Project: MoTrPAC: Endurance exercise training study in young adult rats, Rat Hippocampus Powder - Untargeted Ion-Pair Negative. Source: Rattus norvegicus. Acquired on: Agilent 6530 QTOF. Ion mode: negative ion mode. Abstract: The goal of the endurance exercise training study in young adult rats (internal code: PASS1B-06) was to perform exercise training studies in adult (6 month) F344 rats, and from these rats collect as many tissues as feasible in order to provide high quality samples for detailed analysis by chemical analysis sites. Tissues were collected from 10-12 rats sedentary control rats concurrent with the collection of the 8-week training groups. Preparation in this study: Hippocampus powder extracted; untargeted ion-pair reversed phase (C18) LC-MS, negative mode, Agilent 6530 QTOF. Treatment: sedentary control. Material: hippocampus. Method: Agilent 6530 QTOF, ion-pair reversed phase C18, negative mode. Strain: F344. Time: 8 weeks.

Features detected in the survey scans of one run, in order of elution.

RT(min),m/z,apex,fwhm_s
15.75,568.352,2.4e3,14
15.75,788.614,1.1e3,15
15.75,622.377,1.0e3,14
15.75,621.335,9.9e2,9
15.75,666.403,9.7e2,18
15.77,805.440,4.6e3,5
15.77,540.366,2.3e3,10
15.77,627.430,1.8e3,7
15.77,565.287,1.6e3,6
15.77,628.324,1.5e3,8
15.77,713.295,1.0e3,10
15.77,798.275,1.0e3,12
15.77,387.026,9.7e2,23
15.79,543.342,4.6e3,8
15.79,952.402,3.4e3,6
15.79,670.331,3.0e3,10
15.79,925.264,2.4e3,8
15.79,1010.238,1.9e3,9
15.79,1038.019,1.4e3,17
15.79,587.358,1.3e3,8
15.79,469.030,1.1e3,21
15.80,868.063,1.3e3,15
15.80,769.428,9.7e2,8
15.82,415.307,4.5e3,6
15.82,571.853,3.7e3,20
15.82,667.358,1.2e3,7
15.82,896.492,9.8e2,15
15.84,465.320,2.5e3,7
15.84,339.201,1.3e3,7
15.85,329.249,4.6e3,6
15.85,596.358,2.4e3,9
15.85,411.254,1.5e3,6
15.85,414.227,1.5e3,11
15.85,390.308,1.4e3,17
15.85,610.376,1.2e3,12
15.85,904.558,1.1e3,9
15.85,931.529,1.1e3,22
15.85,806.618,1.0e3,22
15.85,1054.353,9.7e2,7
15.87,1032.367,2.1e3,9
